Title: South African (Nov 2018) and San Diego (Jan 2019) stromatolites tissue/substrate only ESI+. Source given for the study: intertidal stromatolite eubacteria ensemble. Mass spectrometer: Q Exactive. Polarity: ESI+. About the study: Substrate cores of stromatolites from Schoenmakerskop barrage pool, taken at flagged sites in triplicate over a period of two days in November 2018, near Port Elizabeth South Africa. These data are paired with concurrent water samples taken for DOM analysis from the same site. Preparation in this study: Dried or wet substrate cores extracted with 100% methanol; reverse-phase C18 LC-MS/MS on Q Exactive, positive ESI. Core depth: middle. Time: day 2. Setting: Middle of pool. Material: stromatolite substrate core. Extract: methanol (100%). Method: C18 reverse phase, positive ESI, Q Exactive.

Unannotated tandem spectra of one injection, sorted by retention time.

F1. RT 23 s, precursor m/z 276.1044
picco 125.017: 1155, picco 126.025: 289, picco 126.055: 262, picco 138.055: 1215, picco 141.012: 1490, picco 144.065: 208, picco 173.020: 1482, picco 185.001: 226, picco 185.062: 435, picco 185.098: 402, picco 200.085: 9999, picco 201.093: 212, picco 202.100: 383, picco 232.093: 1337, picco 244.075: 2062, picco 276.103: 1844

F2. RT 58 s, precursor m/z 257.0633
picco 140.068: 4882, picco 143.957: 539, picco 155.031: 1062, picco 161.967: 425, picco 197.040: 358, picco 239.053: 707, picco 257.063: 9999

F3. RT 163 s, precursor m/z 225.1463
picco 95.086: 314, picco 113.964: 383, picco 162.986: 333, picco 206.942: 277, picco 225.145: 9999

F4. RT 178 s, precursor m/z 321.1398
picco 138.091: 273, picco 164.070: 327, picco 216.101: 241, picco 229.133: 1102, picco 230.117: 641, picco 257.128: 9999, picco 258.112: 7040, picco 259.144: 465, picco 285.123: 1021, picco 286.108: 1396, picco 303.132: 3340, picco 304.118: 8100

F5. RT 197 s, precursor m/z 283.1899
picco 79.054: 1322, picco 81.070: 2744, picco 93.070: 2168, picco 95.085: 1806, picco 99.080: 4409, picco 107.085: 1451, picco 109.101: 1711, picco 113.060: 1322, picco 113.096: 1736, picco 119.085: 1671, picco 121.101: 1672, picco 127.075: 1422, picco 131.086: 2480, picco 133.101: 3525, picco 175.112: 1929, picco 187.148: 1527, picco 193.122: 1573, picco 201.164: 1799, picco 229.158: 1892, picco 247.169: 3896, picco 265.180: 3049, picco 283.188: 9999

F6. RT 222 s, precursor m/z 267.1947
picco 79.054: 446, picco 81.070: 579, picco 91.054: 357, picco 93.070: 552, picco 95.086: 746, picco 99.080: 330, picco 107.086: 643, picco 109.101: 406, picco 119.085: 419, picco 121.101: 1172, picco 131.085: 356, picco 133.100: 629, picco 135.117: 371, picco 137.096: 454, picco 147.117: 574, picco 149.096: 397, picco 151.112: 422, picco 159.117: 686, picco 213.164: 497, picco 231.174: 654, picco 249.185: 1723, picco 267.193: 9999

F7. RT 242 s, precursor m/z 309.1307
picco 84.046: 236, picco 84.080: 246, picco 97.065: 294, picco 185.127: 237, picco 195.069: 244, picco 309.130: 9999

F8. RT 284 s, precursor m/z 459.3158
picco 177.061: 4560, picco 201.061: 335, picco 219.071: 1537, picco 459.316: 9999

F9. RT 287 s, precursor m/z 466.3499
picco 325.273: 870, picco 363.287: 3208, picco 379.281: 9999, picco 466.350: 3493

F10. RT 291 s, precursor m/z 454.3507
picco 81.070: 263, picco 85.101: 333, picco 95.086: 368, picco 155.010: 459, picco 239.236: 224, picco 282.280: 842, picco 313.273: 8129, picco 351.287: 3413, picco 367.282: 9999, picco 369.201: 202, picco 393.238: 370, picco 436.280: 216, picco 454.350: 3698

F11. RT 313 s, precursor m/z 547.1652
picco 194.998: 392, picco 249.100: 386, picco 278.866: 414, picco 397.133: 1379, picco 398.141: 1471, picco 490.167: 771, picco 491.175: 3374, picco 518.156: 868, picco 519.169: 7553, picco 547.163: 9999

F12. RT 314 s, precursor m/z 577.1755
picco 103.066: 270, picco 154.054: 250, picco 283.901: 277, picco 313.205: 435, picco 490.168: 984, picco 506.161: 319, picco 517.153: 972, picco 518.161: 1457, picco 533.152: 561, picco 534.157: 9999, picco 545.147: 1218, picco 546.156: 1835, picco 549.181: 5522, picco 577.176: 6005

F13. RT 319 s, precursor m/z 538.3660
picco 140.068: 5229, picco 184.072: 300, picco 401.996: 239, picco 417.297: 9999, picco 421.296: 334, picco 435.309: 1421, picco 451.294: 2132, picco 538.367: 3662

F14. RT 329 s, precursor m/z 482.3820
picco 87.977: 330, picco 95.064: 220, picco 184.105: 220, picco 335.782: 218, picco 341.305: 217, picco 379.317: 3996, picco 379.365: 221, picco 395.313: 9999, picco 436.465: 223, picco 482.382: 4753

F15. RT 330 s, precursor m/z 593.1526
picco 517.153: 504, picco 518.165: 350, picco 529.154: 646, picco 545.148: 1452, picco 546.157: 9999, picco 547.164: 1542

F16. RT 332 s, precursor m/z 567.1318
picco 79.022: 294, picco 85.116: 338, picco 173.029: 538, picco 173.947: 352, picco 191.040: 2839, picco 191.056: 437, picco 233.050: 618, picco 233.147: 332, picco 330.828: 358, picco 499.311: 9999, picco 567.131: 7470

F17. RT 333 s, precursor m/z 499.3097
picco 82.995: 111, picco 104.008: 107, picco 173.030: 1061, picco 174.013: 223, picco 189.061: 397, picco 191.040: 4992, picco 215.040: 1051, picco 233.051: 1104, picco 288.128: 133, picco 412.291: 334, picco 461.691: 119, picco 476.345: 128, picco 481.305: 136, picco 499.311: 9999

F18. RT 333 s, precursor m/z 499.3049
picco 173.029: 1355, picco 174.012: 236, picco 191.040: 5439, picco 215.040: 1036, picco 216.024: 266, picco 233.050: 994, picco 233.083: 209, picco 309.303: 233, picco 412.290: 492, picco 481.295: 232, picco 499.310: 9999

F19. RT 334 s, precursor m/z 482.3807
picco 379.318: 3010, picco 395.313: 9999, picco 482.381: 3423

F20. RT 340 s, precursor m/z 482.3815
picco 346.241: 438, picco 379.318: 2932, picco 395.313: 9999, picco 482.381: 2929

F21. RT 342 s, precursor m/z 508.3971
picco 405.334: 2759, picco 421.328: 9999, picco 508.397: 3659

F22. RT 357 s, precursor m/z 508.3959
picco 180.977: 213, picco 287.089: 230, picco 405.333: 2766, picco 421.329: 9999, picco 508.397: 4143

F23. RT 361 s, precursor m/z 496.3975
picco 88.981: 246, picco 100.956: 252, picco 140.826: 203, picco 208.105: 229, picco 228.005: 245, picco 230.051: 218, picco 252.921: 235, picco 312.341: 228, picco 340.988: 218, picco 372.981: 266, picco 393.333: 3393, picco 409.329: 9999, picco 465.810: 255, picco 491.318: 246, picco 496.397: 3408

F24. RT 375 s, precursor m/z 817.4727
picco 188.069: 718, picco 226.105: 1562, picco 325.152: 947, picco 373.173: 3183, picco 467.287: 1767, picco 591.493: 745, picco 670.719: 467, picco 817.471: 9999

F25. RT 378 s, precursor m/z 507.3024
picco 97.028: 9999, picco 104.968: 421, picco 122.979: 252, picco 138.973: 231, picco 164.989: 625, picco 194.999: 2634, picco 219.000: 220, picco 237.010: 1539, picco 507.302: 7426

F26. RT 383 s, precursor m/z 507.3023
picco 97.028: 9999, picco 104.968: 438, picco 138.973: 303, picco 164.989: 544, picco 195.000: 2763, picco 218.999: 230, picco 237.010: 1341, picco 507.302: 8456

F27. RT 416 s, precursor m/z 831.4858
picco 84.008: 596, picco 188.068: 1470, picco 278.208: 629, picco 324.214: 1532, picco 325.153: 1104, picco 355.202: 702, picco 383.196: 1390, picco 445.502: 733, picco 471.282: 2861, picco 831.488: 9999

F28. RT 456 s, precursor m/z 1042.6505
picco 81.070: 268, picco 95.085: 486, picco 101.928: 220, picco 124.995: 231, picco 221.117: 231, picco 244.227: 1279, picco 266.284: 2470, picco 284.295: 2409, picco 492.477: 687, picco 510.488: 9999, picco 528.498: 5170, picco 686.520: 390, picco 897.889: 329

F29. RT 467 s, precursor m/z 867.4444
picco 148.034: 3125, picco 210.050: 763, picco 220.034: 9999, picco 232.128: 2780, picco 333.120: 1356, picco 378.699: 580, picco 391.162: 3344, picco 409.173: 1113, picco 454.247: 783, picco 475.255: 2944, picco 493.265: 722, picco 510.257: 617, picco 578.317: 2275, picco 624.397: 1970, picco 679.305: 1723, picco 763.400: 676, picco 764.105: 536, picco 799.462: 9433

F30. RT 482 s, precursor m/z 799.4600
picco 143.884: 194, picco 188.068: 472, picco 277.055: 212, picco 297.120: 412, picco 311.136: 379, picco 337.139: 216, picco 369.142: 1481, picco 436.218: 397, picco 467.289: 385, picco 482.224: 1043, picco 509.297: 267, picco 539.310: 455, picco 629.291: 890, picco 636.928: 273, picco 644.401: 209, picco 755.419: 209, picco 799.460: 9999

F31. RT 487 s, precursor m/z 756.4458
picco 146.916: 109, picco 153.052: 168, picco 168.218: 103, picco 184.073: 171, picco 205.119: 381, picco 215.929: 106, picco 335.181: 279, picco 430.236: 153, picco 444.253: 1025, picco 481.373: 116, picco 594.359: 829, picco 608.373: 140, picco 626.385: 1071, picco 712.351: 121, picco 738.441: 123, picco 756.446: 9999

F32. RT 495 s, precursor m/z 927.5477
picco 196.840: 388, picco 269.888: 411, picco 489.373: 392, picco 498.031: 420, picco 529.213: 764, picco 571.217: 9999, picco 588.226: 541, picco 589.232: 1948, picco 617.221: 763, picco 631.238: 1401, picco 649.249: 2739, picco 711.904: 533

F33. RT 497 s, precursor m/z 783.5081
picco 130.162: 318, picco 180.086: 836, picco 184.073: 720, picco 192.973: 350, picco 332.220: 324, picco 453.294: 1169, picco 493.289: 602, picco 511.298: 1208, picco 783.511: 9999

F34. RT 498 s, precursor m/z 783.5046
picco 118.035: 385, picco 143.030: 450, picco 154.112: 419, picco 180.086: 1413, picco 184.074: 2065, picco 193.910: 397, picco 282.821: 401, picco 376.381: 481, picco 453.293: 815, picco 493.288: 473, picco 510.599: 462, picco 511.299: 617, picco 564.158: 414, picco 765.583: 445, picco 783.510: 9999

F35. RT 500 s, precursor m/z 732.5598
picco 86.096: 1218, picco 125.000: 422, picco 184.073: 9999, picco 345.031: 206, picco 387.947: 230, picco 470.683: 217, picco 484.274: 257, picco 563.499: 248, picco 645.508: 1216, picco 658.533: 503, picco 664.490: 241, picco 732.569: 999

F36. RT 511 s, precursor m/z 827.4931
picco 103.144: 572, picco 156.860: 578, picco 167.862: 488, picco 188.068: 895, picco 311.137: 828, picco 397.175: 1683, picco 491.892: 671, picco 567.339: 1020, picco 579.961: 619, picco 657.327: 882, picco 769.459: 846, picco 827.493: 9999

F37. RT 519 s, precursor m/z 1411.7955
picco 91.869: 221, picco 460.223: 244, picco 461.231: 537, picco 547.271: 2607, picco 548.272: 1500, picco 607.291: 9999, picco 608.294: 7450, picco 1390.424: 224

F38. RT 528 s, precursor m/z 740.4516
picco 86.070: 195, picco 101.917: 144, picco 130.161: 154, picco 153.052: 269, picco 205.120: 1042, picco 280.895: 157, picco 335.182: 389, picco 428.261: 865, picco 578.365: 707, picco 610.388: 1084, picco 736.050: 172, picco 740.453: 9999

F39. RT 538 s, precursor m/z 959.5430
picco 226.163: 525, picco 406.227: 563, picco 444.213: 1588, picco 563.216: 1066, picco 576.208: 774, picco 589.195: 2116, picco 607.203: 5507, picco 621.219: 1750, picco 639.230: 9999, picco 649.234: 921, picco 681.241: 1750, picco 768.418: 790, picco 945.506: 643, picco 959.551: 950

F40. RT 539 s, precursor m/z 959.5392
picco 91.870: 665, picco 444.212: 2573, picco 507.224: 784, picco 535.221: 447, picco 563.216: 1218, picco 576.204: 803, picco 579.212: 827, picco 589.189: 3144, picco 607.203: 8056, picco 621.217: 2357, picco 639.229: 9999, picco 649.225: 1169, picco 681.238: 2440, picco 765.115: 547, picco 795.023: 474

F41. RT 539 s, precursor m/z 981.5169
picco 298.103: 468, picco 561.196: 607, picco 567.185: 9999, picco 585.192: 1188, picco 589.196: 2408, picco 611.176: 482, picco 621.214: 895, picco 624.915: 449, picco 629.189: 890, picco 643.199: 870, picco 661.213: 1302, picco 671.194: 5048, picco 703.222: 4995, picco 883.839: 468

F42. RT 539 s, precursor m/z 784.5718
picco 86.096: 1061, picco 125.000: 629, picco 184.073: 9999, picco 608.520: 972, picco 697.539: 344

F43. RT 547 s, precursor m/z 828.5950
picco 85.029: 250, picco 113.060: 556, picco 249.147: 216, picco 347.219: 3293, picco 459.272: 413, picco 587.427: 626, picco 685.493: 272, picco 725.530: 251, picco 741.527: 9999, picco 769.524: 312, picco 828.599: 1462

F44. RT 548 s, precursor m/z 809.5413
picco 86.096: 752, picco 97.057: 362, picco 141.108: 390, picco 184.073: 5732, picco 185.077: 629, picco 206.184: 420, picco 236.149: 1231, picco 237.151: 1031, picco 432.285: 440, picco 526.363: 452, picco 608.071: 488, picco 662.495: 520, picco 680.509: 2189, picco 791.612: 2915, picco 809.548: 9999

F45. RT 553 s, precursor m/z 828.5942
picco 104.942: 357, picco 152.842: 339, picco 184.046: 338, picco 184.073: 391, picco 347.218: 2097, picco 512.320: 362, picco 541.636: 372, picco 587.433: 640, picco 725.529: 558, picco 741.526: 9999, picco 781.527: 457, picco 828.595: 1811

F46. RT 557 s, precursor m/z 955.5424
picco 91.864: 709, picco 124.106: 591, picco 125.958: 537, picco 168.793: 612, picco 190.796: 585, picco 196.216: 576, picco 253.096: 597, picco 310.993: 565, picco 353.746: 608, picco 513.176: 8085, picco 523.154: 4260, picco 549.283: 668, picco 555.187: 9906, picco 572.189: 6459, picco 595.182: 842, picco 627.208: 9999, picco 645.218: 7836, picco 677.242: 4960

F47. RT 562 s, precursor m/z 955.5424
picco 91.864: 230, picco 178.854: 229, picco 248.985: 274, picco 257.734: 218, picco 308.686: 214, picco 513.176: 5810, picco 523.157: 3869, picco 551.194: 478, picco 555.187: 9999, picco 572.191: 3945, picco 573.196: 455, picco 595.183: 431, picco 609.198: 679, picco 627.208: 8017, picco 645.217: 4460, picco 677.248: 1199, picco 886.660: 327

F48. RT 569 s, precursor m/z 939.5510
picco 241.810: 349, picco 398.157: 390, picco 497.181: 1452, picco 556.195: 9999, picco 569.204: 1012, picco 629.224: 9032, picco 661.253: 518, picco 674.282: 445, picco 921.544: 428

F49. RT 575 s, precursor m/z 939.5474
picco 497.181: 1701, picco 524.164: 237, picco 556.195: 9999, picco 569.203: 733, picco 587.213: 250, picco 597.203: 243, picco 629.224: 7480

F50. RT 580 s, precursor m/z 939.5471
picco 497.182: 1478, picco 524.170: 203, picco 556.195: 9999, picco 569.203: 713, picco 629.224: 6406, picco 661.247: 292

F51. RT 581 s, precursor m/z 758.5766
picco 86.096: 1068, picco 124.999: 602, picco 149.072: 271, picco 184.073: 9999, picco 211.223: 231, picco 306.314: 251, picco 314.958: 243, picco 321.003: 227, picco 459.205: 259, picco 550.516: 426, picco 564.532: 1317, picco 671.523: 626, picco 758.586: 1572

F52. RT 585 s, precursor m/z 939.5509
picco 497.182: 1507, picco 524.168: 212, picco 556.195: 9999, picco 569.206: 601, picco 629.224: 6869, picco 661.248: 655

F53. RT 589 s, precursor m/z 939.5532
picco 108.990: 235, picco 296.348: 263, picco 392.195: 270, picco 497.181: 1600, picco 524.166: 387, picco 556.195: 9999, picco 556.282: 524, picco 569.204: 388, picco 574.203: 331, picco 629.225: 7470, picco 653.262: 288, picco 661.248: 676, picco 681.407: 278, picco 907.534: 415

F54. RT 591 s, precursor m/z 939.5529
picco 146.847: 481, picco 485.706: 542, picco 497.182: 1225, picco 524.169: 524, picco 556.195: 9999, picco 629.227: 7690, picco 661.252: 561

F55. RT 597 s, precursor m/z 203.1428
picco 91.869: 657, picco 133.065: 9999, picco 162.103: 707, picco 185.132: 558, picco 203.145: 6523

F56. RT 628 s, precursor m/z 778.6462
picco 95.085: 428, picco 144.101: 1611, picco 236.149: 8754, picco 252.144: 444, picco 482.384: 1167, picco 496.398: 1410, picco 500.395: 1656, picco 514.409: 1465, picco 566.029: 442, picco 581.906: 556, picco 778.647: 9999

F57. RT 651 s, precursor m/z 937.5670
picco 159.148: 319, picco 229.867: 299, picco 282.138: 443, picco 297.160: 605, picco 298.169: 345, picco 436.924: 333, picco 485.254: 401, picco 529.244: 1620, picco 544.231: 429, picco 557.239: 851, picco 585.236: 1326, picco 586.051: 332, picco 589.265: 582, picco 617.261: 9999, picco 703.452: 336, picco 895.553: 1133

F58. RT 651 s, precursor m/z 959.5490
picco 105.877: 585, picco 216.845: 544, picco 221.791: 629, picco 259.895: 574, picco 325.937: 632, picco 360.894: 687, picco 502.198: 633, picco 523.236: 1415, picco 527.206: 865, picco 545.216: 9999, picco 563.223: 1207, picco 599.246: 1122, picco 605.239: 1396, picco 649.227: 5912, picco 681.248: 3672, picco 913.710: 684, picco 959.551: 3840

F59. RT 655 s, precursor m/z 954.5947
picco 76.075: 279, picco 123.052: 302, picco 199.165: 276, picco 229.227: 285, picco 297.161: 323, picco 316.362: 293, picco 433.049: 352, picco 529.240: 1019, picco 544.232: 778, picco 557.238: 689, picco 585.234: 667, picco 589.264: 615, picco 601.225: 533, picco 602.238: 403, picco 613.413: 327, picco 617.260: 9999, picco 692.061: 316, picco 895.564: 1324

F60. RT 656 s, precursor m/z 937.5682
picco 247.243: 203, picco 282.136: 269, picco 297.158: 498, picco 349.787: 254, picco 360.170: 324, picco 444.764: 276, picco 513.251: 306, picco 529.247: 1568, picco 544.230: 744, picco 557.237: 719, picco 585.231: 715, picco 589.266: 485, picco 602.238: 485, picco 617.261: 9999, picco 895.561: 1188

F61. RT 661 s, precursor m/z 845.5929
picco 85.989: 351, picco 124.034: 416, picco 263.296: 489, picco 375.764: 492, picco 422.715: 476, picco 801.565: 1428, picco 827.581: 1533, picco 845.592: 9999

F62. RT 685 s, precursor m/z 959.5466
picco 93.860: 598, picco 118.106: 496, picco 144.011: 495, picco 516.594: 595, picco 529.322: 626, picco 545.216: 5414, picco 548.355: 701, picco 577.240: 1780, picco 621.232: 9999, picco 649.222: 3056, picco 704.817: 663, picco 784.610: 683, picco 873.211: 697, picco 927.513: 1931, picco 949.737: 619

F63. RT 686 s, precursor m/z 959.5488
picco 91.865: 351, picco 129.854: 335, picco 248.296: 395, picco 440.470: 398, picco 504.988: 433, picco 505.987: 378, picco 527.205: 989, picco 533.178: 405, picco 545.215: 5346, picco 577.242: 1980, picco 621.231: 9999, picco 649.226: 2583, picco 927.523: 2386
